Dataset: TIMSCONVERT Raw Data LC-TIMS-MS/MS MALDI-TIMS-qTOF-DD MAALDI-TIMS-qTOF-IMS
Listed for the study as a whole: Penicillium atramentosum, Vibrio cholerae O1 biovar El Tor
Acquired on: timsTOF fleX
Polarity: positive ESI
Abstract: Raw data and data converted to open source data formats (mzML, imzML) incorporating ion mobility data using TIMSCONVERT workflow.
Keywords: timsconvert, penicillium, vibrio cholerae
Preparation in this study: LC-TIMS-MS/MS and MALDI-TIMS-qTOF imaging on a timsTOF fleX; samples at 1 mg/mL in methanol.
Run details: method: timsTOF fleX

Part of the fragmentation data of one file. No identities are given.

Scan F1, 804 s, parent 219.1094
High, >20%: m/z 130.0653	124.0221

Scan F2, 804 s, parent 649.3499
High, >20%: m/z 649.3496	649.3536	649.3577	649.3456
Mid, 5-20%: m/z 581.3704	513.2429	126.9785	513.2036	111.0443	535.2952

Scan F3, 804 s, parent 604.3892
High, >20%: m/z 604.3868	163.0782	263.1676	177.1315	177.1273	475.2343	475.2411	121.0675	207.1009	264.1734

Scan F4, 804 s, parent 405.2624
High, >20%: m/z 405.2620	405.2683	405.2588	405.2652
Mid, 5-20%: m/z 130.1626	221.0011	109.1028

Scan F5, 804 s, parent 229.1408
High, >20%: m/z 229.1444	229.1420	229.1396
Mid, 5-20%: m/z 173.1227

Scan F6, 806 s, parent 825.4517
High, >20%: m/z 825.4545	825.4636	825.4500	825.4590	825.4454
Mid, 5-20%: m/z 142.0624	105.0703	323.9314	759.4701	170.0941

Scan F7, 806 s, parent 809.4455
High, >20%: m/z 809.4514
Mid, 5-20%: m/z 244.1315	609.3386	807.4384	673.1164
Low, <5%: m/z 683.4423	807.2408

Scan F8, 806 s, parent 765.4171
High, >20%: m/z 765.4175	765.4219	765.4263
Mid, 5-20%: m/z 131.0729	171.0641	344.2050	213.1113	761.4703	495.2209	111.0426

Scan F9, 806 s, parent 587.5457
High, >20%: m/z 587.5518	587.5441	130.1608
Mid, 5-20%: m/z 310.2813	200.2474	573.5213	125.0450	585.5272	533.4578
Low, <5%: m/z 130.0797

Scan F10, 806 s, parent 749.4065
High, >20%: m/z 749.4045	749.3959	480.6755	749.4131
Mid, 5-20%: m/z 584.2736	612.2794
Low, <5%: m/z 747.4202

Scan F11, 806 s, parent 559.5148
High, >20%: m/z 559.5146
Low, <5%: m/z 541.4883

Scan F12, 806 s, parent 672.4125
High, >20%: m/z 105.0703	669.4233	669.4152	666.4460	672.4114	669.4274	133.0888	672.4073	665.4592	670.5195

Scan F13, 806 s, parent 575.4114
High, >20%: m/z 575.4189	575.4113	575.4151	575.4075	559.3912	447.2685	559.3838
Mid, 5-20%: m/z 133.0888	163.1246	111.0443

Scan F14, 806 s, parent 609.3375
High, >20%: m/z 609.3424	609.3386
Low, <5%: m/z 582.6705

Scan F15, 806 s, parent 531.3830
High, >20%: m/z 531.3830	531.3867	531.3903	515.3681	132.1025	531.3793
Mid, 5-20%: m/z 297.1783	443.2172	515.3609	165.0943

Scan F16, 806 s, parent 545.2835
High, >20%: m/z 545.2899	422.2459	142.0624	429.1057
Mid, 5-20%: m/z 375.1965	500.2342

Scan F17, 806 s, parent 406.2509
High, >20%: m/z 406.2551	196.1163	196.1141
Mid, 5-20%: m/z 406.2520	119.0865	196.1296	119.0848	119.0882	391.2229	197.1157

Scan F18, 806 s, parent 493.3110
High, >20%: m/z 493.3097	493.3132	493.3062	493.3167
Mid, 5-20%: m/z 112.0524	186.0879	425.2093	453.1800	491.3462
Low, <5%: m/z 427.1667

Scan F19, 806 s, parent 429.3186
High, >20%: m/z 429.3250	429.3185	429.2792
Mid, 5-20%: m/z 429.2824

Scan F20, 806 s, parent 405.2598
High, >20%: m/z 405.2652	405.2620
Mid, 5-20%: m/z 405.2588	101.0613
Low, <5%: m/z 269.0812	339.1545

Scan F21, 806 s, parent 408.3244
High, >20%: m/z 408.3249	408.3217	408.3185
Mid, 5-20%: m/z 211.1848	198.1509	242.1922	99.0931	198.1487	184.9880	198.1554

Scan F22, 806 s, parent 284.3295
High, >20%: m/z 284.3340
Mid, 5-20%: m/z 284.3420	284.3553	284.3020	284.2994

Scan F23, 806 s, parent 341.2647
High, >20%: m/z 341.2677	341.2648
Mid, 5-20%: m/z 318.2144	96.0911	300.2180
Low, <5%: m/z 301.1442

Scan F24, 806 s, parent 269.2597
High, >20%: m/z 186.2238	186.2259	186.2216	102.1285	102.1301	114.1278
Mid, 5-20%: m/z 114.1295	186.2281	100.1119	102.1269

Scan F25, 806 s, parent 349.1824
High, >20%: m/z 349.1835	349.1864	349.1805
Mid, 5-20%: m/z 249.0373	275.1261	176.0039	282.9820
Low, <5%: m/z 149.0205	140.9946	212.9567

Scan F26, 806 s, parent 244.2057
High, >20%: m/z 244.2081	172.1136	198.2243	128.1476	146.0969
Mid, 5-20%: m/z 148.1152	170.1003	158.0979	174.1513

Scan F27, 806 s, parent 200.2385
High, >20%: m/z 200.2407	200.2385
Mid, 5-20%: m/z 116.1456	116.1439
Low, <5%: m/z 116.1422	117.1475

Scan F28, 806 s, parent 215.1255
High, >20%: m/z 215.1277	215.1253
Mid, 5-20%: m/z 96.0462	170.0632

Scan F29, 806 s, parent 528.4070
High, >20%: m/z 528.4110	221.1421	371.2309	511.3901	144.1039	230.2269	199.1354	511.3865	185.1922	371.2339

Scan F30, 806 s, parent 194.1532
High, >20%: m/z 194.1561	105.0719	120.0819	111.0509	107.0869	121.0884	176.1507	159.0930	103.0552	152.1464

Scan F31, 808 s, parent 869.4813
High, >20%: m/z 869.4854	869.4807	869.4901	869.4714
Mid, 5-20%: m/z 869.4761	123.9482	177.1147	557.0689	769.5239	803.2499

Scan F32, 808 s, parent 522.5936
High, >20%: m/z 522.6005	522.5969
Mid, 5-20%: m/z 522.5933	522.5896	298.3563

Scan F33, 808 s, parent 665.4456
High, >20%: m/z 665.4510	663.4713	665.4469	665.4429	121.0745	663.4591	663.4672	101.0629	665.4388
Mid, 5-20%: m/z 217.1815

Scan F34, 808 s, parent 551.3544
High, >20%: m/z 551.3585	551.3547	551.3621
Mid, 5-20%: m/z 228.1336	503.2323	118.1227	549.3751	156.0797	549.3491	143.0643

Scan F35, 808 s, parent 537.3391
High, >20%: m/z 537.3409
Mid, 5-20%: m/z 537.3446	156.0777	117.0705
Low, <5%: m/z 111.0426	127.0391	535.3757	436.3738

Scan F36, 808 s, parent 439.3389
High, >20%: m/z 239.1498	439.3333	439.3432	239.1523	399.2023	323.2605	371.1609	439.3399	371.1548	439.3366

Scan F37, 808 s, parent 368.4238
High, >20%: m/z 368.4290	368.4259
Low, <5%: m/z 198.1887

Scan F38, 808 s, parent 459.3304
High, >20%: m/z 459.3334	459.3300	459.3367	115.0786	393.2259
Mid, 5-20%: m/z 457.3508

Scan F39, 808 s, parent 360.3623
High, >20%: m/z 360.3688	360.3598	360.3628	360.3658

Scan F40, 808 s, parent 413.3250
High, >20%: m/z 413.3247	413.3279	413.3312
Mid, 5-20%: m/z 206.1174	413.3215	329.2001	133.0906	234.1252	133.0888
Low, <5%: m/z 271.1616

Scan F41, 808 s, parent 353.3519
High, >20%: m/z 353.3566	353.3536	353.3477	125.1104
Mid, 5-20%: m/z 167.1821	213.1344

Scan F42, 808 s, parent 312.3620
High, >20%: m/z 312.3669	312.3641
Mid, 5-20%: m/z 312.3725	312.3306	312.3250
Low, <5%: m/z 312.3362

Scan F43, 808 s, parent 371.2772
High, >20%: m/z 133.0906	371.2766	371.2827	330.2043	134.0934	165.0801	192.1115	104.0507	302.0142	164.1090

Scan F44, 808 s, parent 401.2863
High, >20%: m/z 401.2920	401.2889	401.2857
Mid, 5-20%: m/z 315.1156	200.0798	151.0782

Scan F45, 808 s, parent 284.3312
High, >20%: m/z 284.3340	284.3367
Mid, 5-20%: m/z 284.3287	284.2994

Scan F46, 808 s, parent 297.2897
High, >20%: m/z 297.2927	297.2900	186.2259	155.1788
Mid, 5-20%: m/z 254.2917

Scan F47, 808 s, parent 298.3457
High, >20%: m/z 298.3481	298.3454
Mid, 5-20%: m/z 186.2238	102.1285	97.1053

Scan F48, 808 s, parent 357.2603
High, >20%: m/z 357.2646	357.2617	357.2587
Mid, 5-20%: m/z 129.1118
Low, <5%: m/z 299.2359	150.0911

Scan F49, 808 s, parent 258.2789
High, >20%: m/z 258.2812	258.2838	258.2787
Mid, 5-20%: m/z 258.2863	257.2664
Low, <5%: m/z 258.3092

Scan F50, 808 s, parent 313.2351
High, >20%: m/z 313.2361	313.2389	313.2333
Mid, 5-20%: m/z 175.1119
Low, <5%: m/z 165.9828

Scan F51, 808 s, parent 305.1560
High, >20%: m/z 305.1585
Mid, 5-20%: m/z 238.9568
Low, <5%: m/z 171.0662	196.9870	263.1291	238.0490

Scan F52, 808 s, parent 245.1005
High, >20%: m/z 245.1028	215.0929

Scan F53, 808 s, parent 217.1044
High, >20%: m/z 217.1069	217.1046
Mid, 5-20%: m/z 173.0748

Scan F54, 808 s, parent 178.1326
High, >20%: m/z 178.1361	178.1340	178.1319
Mid, 5-20%: m/z 102.0359	121.0797	135.0925	121.0779	111.0943	164.0462	149.1111

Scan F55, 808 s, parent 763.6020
High, >20%: m/z 102.1285	101.0724	763.5999
Mid, 5-20%: m/z 100.1135	102.0902	663.4550	761.6448

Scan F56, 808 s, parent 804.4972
High, >20%: m/z 105.0719	804.4909	804.4999	105.0703	105.0735	147.0842	804.5044	804.4954	133.0870	804.4865

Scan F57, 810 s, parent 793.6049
High, >20%: m/z 130.1608
Mid, 5-20%: m/z 131.1633
Low, <5%: m/z 129.1011	791.6340	130.1031	791.5940	129.1496	385.3191	718.5979

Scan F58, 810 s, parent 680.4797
High, >20%: m/z 663.4591	663.4672	664.4648
Mid, 5-20%: m/z 664.4526	607.3896	298.3481	283.2665	665.6508
Low, <5%: m/z 495.2701	665.4673

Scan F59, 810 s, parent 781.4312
High, >20%: m/z 781.4319	408.2163	577.3993	712.4433	643.3715

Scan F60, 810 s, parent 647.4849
High, >20%: m/z 647.4865	647.4825	647.4785
Mid, 5-20%: m/z 647.4905	95.0868	206.1151	613.4570	645.5498	99.0805	509.4586

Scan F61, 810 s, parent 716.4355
High, >20%: m/z 105.0719	716.4306	716.4348	716.4433	106.0770	716.4391
Mid, 5-20%: m/z 121.0658	121.0675	131.0837	121.0640

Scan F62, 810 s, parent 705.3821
High, >20%: m/z 705.3915	705.3789	705.3873	705.3747	705.3831
Mid, 5-20%: m/z 465.0476	703.3658	207.1441	143.0719	101.0613

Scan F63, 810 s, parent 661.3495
High, >20%: m/z 661.3564	661.3523
Mid, 5-20%: m/z 408.2770	360.7228	218.9246	226.9584	622.0112	625.1840
Low, <5%: m/z 364.9852	169.0857

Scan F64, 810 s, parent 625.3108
High, >20%: m/z 625.3184	625.3104
Low, <5%: m/z 389.2375	623.3243

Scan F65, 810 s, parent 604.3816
High, >20%: m/z 177.1315	263.1701	604.3868	263.1650	604.3790	263.1676	604.3829	121.0675	475.2308	263.1548

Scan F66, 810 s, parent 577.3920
High, >20%: m/z 577.3917	577.3879	577.3993	577.3955
Mid, 5-20%: m/z 575.4151	421.2690	575.4530	453.1833	235.1661	112.0524

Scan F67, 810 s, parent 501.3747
High, >20%: m/z 501.3800	501.3764	501.3729	102.1285
Mid, 5-20%: m/z 389.1783	229.9297	102.0949	102.1301	102.1317	151.1151

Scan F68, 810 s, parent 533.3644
High, >20%: m/z 533.3702	533.3665	533.3629
Mid, 5-20%: m/z 533.3592	132.9885	363.9294
Low, <5%: m/z 466.1831	467.2073

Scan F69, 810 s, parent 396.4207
High, >20%: m/z 396.4224	396.4255	396.4192
Mid, 5-20%: m/z 396.4161	110.0988	130.1626	130.1608	128.1458	135.1201
Low, <5%: m/z 348.3306

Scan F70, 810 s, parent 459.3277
High, >20%: m/z 459.3300	459.3334	459.3266
Mid, 5-20%: m/z 399.2528	315.1604	115.0786	105.0671	130.1608	345.1614	346.0663

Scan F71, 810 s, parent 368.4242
High, >20%: m/z 368.4290	97.1038	351.3424

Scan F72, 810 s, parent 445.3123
High, >20%: m/z 445.3123
Low, <5%: m/z 403.0223	443.3037	383.1477

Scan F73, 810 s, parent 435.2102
High, >20%: m/z 435.2159	435.2126	321.1444	321.1472	321.1501	115.0786	322.1449	435.2093	322.1392	116.0792

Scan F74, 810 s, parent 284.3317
High, >20%: m/z 284.3313	284.3340	284.3287
Low, <5%: m/z 266.2889

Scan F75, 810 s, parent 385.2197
High, >20%: m/z 385.2230	385.2198
Mid, 5-20%: m/z 173.1185	255.0584	283.0804	301.1415	219.1234	211.0585	207.1032	259.0183

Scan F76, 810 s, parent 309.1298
High, >20%: m/z 309.1327
Mid, 5-20%: m/z 139.0368
Low, <5%: m/z 241.0451

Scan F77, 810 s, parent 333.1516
High, >20%: m/z 333.1514	333.1543	333.1485	288.9679
Mid, 5-20%: m/z 96.9232
Low, <5%: m/z 199.0127	201.9326

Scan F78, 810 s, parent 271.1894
High, >20%: m/z 271.1902	143.0870
Mid, 5-20%: m/z 271.1928	124.0450	229.0798

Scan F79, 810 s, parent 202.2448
High, >20%: m/z 117.1492	202.2471	116.1456

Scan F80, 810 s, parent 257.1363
High, >20%: m/z 257.1371	257.1397	257.1346
Mid, 5-20%: m/z 184.9859	209.0613	212.1826

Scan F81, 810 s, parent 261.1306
High, >20%: m/z 261.1360	261.1335	261.1386
Mid, 5-20%: m/z 260.9599
Low, <5%: m/z 261.1590

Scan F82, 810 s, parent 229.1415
High, >20%: m/z 229.1444
Mid, 5-20%: m/z 168.9850	184.1035

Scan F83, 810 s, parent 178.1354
High, >20%: m/z 178.1361	178.1383	178.1340	178.1319	121.0779
Mid, 5-20%: m/z 119.0744	132.0789	108.0802	159.0950	135.0944

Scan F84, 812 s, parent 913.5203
High, >20%: m/z 913.5185
Mid, 5-20%: m/z 775.5325	747.5196	254.2540	245.1449	596.2945	867.4084
Low, <5%: m/z 744.5327

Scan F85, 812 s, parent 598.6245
High, >20%: m/z 598.6275	598.6237	598.6314
Mid, 5-20%: m/z 134.0952	506.5701

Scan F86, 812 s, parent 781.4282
High, >20%: m/z 781.4363	781.4275
Mid, 5-20%: m/z 779.5115	112.0490	614.3967	383.1632
Low, <5%: m/z 571.3435

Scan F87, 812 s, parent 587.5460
High, >20%: m/z 587.5518	130.1608
Mid, 5-20%: m/z 499.4145	130.1644
Low, <5%: m/z 531.4595	323.1213

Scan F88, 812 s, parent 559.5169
High, >20%: m/z 559.5221
Mid, 5-20%: m/z 102.1301	200.2407
Low, <5%: m/z 382.3408	557.5054

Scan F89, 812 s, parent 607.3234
High, >20%: m/z 607.3312	607.3235	607.3157	607.3274
Mid, 5-20%: m/z 541.4111	104.1071	171.1034	453.1530	605.3740	592.3419

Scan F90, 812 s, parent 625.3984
High, >20%: m/z 625.3974	625.3895
Mid, 5-20%: m/z 131.0855	161.1346	280.9785	611.3569	507.3030	370.0930	568.2429	623.4308

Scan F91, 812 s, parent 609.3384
High, >20%: m/z 609.3424	609.3386
Low, <5%: m/z 609.3737	609.3112

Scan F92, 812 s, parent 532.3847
High, >20%: m/z 532.3925	532.3889	532.3853	515.3609	515.4111
Mid, 5-20%: m/z 100.1135	403.2349	516.3551	133.0651	403.2476

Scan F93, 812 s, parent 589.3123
High, >20%: m/z 589.3189	589.3151	589.3113	589.3074
Mid, 5-20%: m/z 587.2952	589.3036	111.0476	151.9515	489.0020	112.0541

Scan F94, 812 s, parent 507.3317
High, >20%: m/z 507.3279	507.3315	507.3386	507.3350
Mid, 5-20%: m/z 373.1180	108.9576	339.8796	507.3243	367.1561	441.1901

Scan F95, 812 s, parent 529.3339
High, >20%: m/z 529.3378	529.3304	101.0597
Mid, 5-20%: m/z 527.3907	335.2198	527.2855	474.0121	275.1051	515.3573
Low, <5%: m/z 472.0084

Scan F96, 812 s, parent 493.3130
High, >20%: m/z 493.3132	493.3202	493.3097
Mid, 5-20%: m/z 493.3167	140.0841
Low, <5%: m/z 112.0541

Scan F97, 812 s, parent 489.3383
High, >20%: m/z 489.3446	489.3376	489.3341	489.3411
Low, <5%: m/z 489.3690	489.0719	489.2013

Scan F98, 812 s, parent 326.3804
High, >20%: m/z 326.3791	326.3820	326.3848
Mid, 5-20%: m/z 326.3763	186.2238

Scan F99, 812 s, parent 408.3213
High, >20%: m/z 408.3217	408.3185	408.3249
Mid, 5-20%: m/z 198.1509	136.1157	109.1012	211.1825	198.1487	107.0869	213.1874

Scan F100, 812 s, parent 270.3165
High, >20%: m/z 270.3191	270.3165
Low, <5%: m/z 186.2238	186.2259	186.2216

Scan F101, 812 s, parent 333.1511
High, >20%: m/z 333.1543	333.1514
Mid, 5-20%: m/z 95.0560	190.0560	183.0031	303.1494	172.9813
Low, <5%: m/z 276.9955	166.9921	96.9279

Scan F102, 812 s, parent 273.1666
High, >20%: m/z 273.1690	273.1664
Low, <5%: m/z 227.0822

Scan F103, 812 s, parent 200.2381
High, >20%: m/z 200.2407	200.2385
Mid, 5-20%: m/z 116.1456
Low, <5%: m/z 116.1439	117.1475

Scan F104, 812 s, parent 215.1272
High, >20%: m/z 215.1277	215.1300	215.1253
Mid, 5-20%: m/z 141.0528	141.0603	143.0738

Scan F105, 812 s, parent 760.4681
High, >20%: m/z 105.0703	760.4634	131.0892	149.0957	760.4720	105.0735	758.4601	555.0604	117.0705	567.3278

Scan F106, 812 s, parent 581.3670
High, >20%: m/z 581.3666	581.3704	581.3628	581.3742
Mid, 5-20%: m/z 453.4861
Low, <5%: m/z 579.3984	579.4022	446.1897	112.0507	104.1087

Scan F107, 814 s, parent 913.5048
High, >20%: m/z 913.5042	913.5137	913.5089
Mid, 5-20%: m/z 134.1062	913.4946	913.4994	447.9071	577.4069	908.5436	96.0198

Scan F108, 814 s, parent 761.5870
High, >20%: m/z 761.5837	761.5968	95.0853	100.1135	759.6400
Mid, 5-20%: m/z 101.0533	559.5258	576.4390
Low, <5%: m/z 102.0119

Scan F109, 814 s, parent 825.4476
High, >20%: m/z 825.4545	825.4500
Mid, 5-20%: m/z 825.4454	131.0873	823.5487	765.3869	369.1998	155.0685	239.1718
Low, <5%: m/z 133.0888

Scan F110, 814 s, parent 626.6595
High, >20%: m/z 626.6626
Low, <5%: m/z 624.6547

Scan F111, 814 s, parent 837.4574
High, >20%: m/z 837.4612	837.4567	837.4521
Mid, 5-20%: m/z 837.4658	835.4321	156.0797	837.4476	308.0556	651.2194	723.3884

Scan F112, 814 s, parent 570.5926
High, >20%: m/z 570.5921
Mid, 5-20%: m/z 240.2704
Low, <5%: m/z 478.5437

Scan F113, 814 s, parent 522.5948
High, >20%: m/z 522.5969
Mid, 5-20%: m/z 522.5715

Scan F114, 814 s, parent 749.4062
High, >20%: m/z 749.4045	749.4131	749.4175	749.4002	749.4088	747.4548
Mid, 5-20%: m/z 609.3347	226.9513	587.3181	681.3535

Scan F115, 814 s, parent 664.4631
High, >20%: m/z 664.4689	664.4730	217.1815	133.0888	121.0658	361.2963	361.2933
Mid, 5-20%: m/z 638.3389	161.1346	361.2993

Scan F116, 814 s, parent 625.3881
High, >20%: m/z 625.3934	625.3895	625.3974
Mid, 5-20%: m/z 625.3855	469.2487	153.0541	490.2819	105.0687	611.3726	466.3640

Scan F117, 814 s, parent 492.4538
High, >20%: m/z 492.4537	492.4572	492.4502
Mid, 5-20%: m/z 95.0868	198.1531	340.3604	136.1138	198.1487	98.0873
Low, <5%: m/z 452.4771

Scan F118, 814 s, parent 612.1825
High, >20%: m/z 355.0726	610.1853	147.0670	612.1855	356.0709	149.0494	610.1970	357.0705	610.3376	148.0690
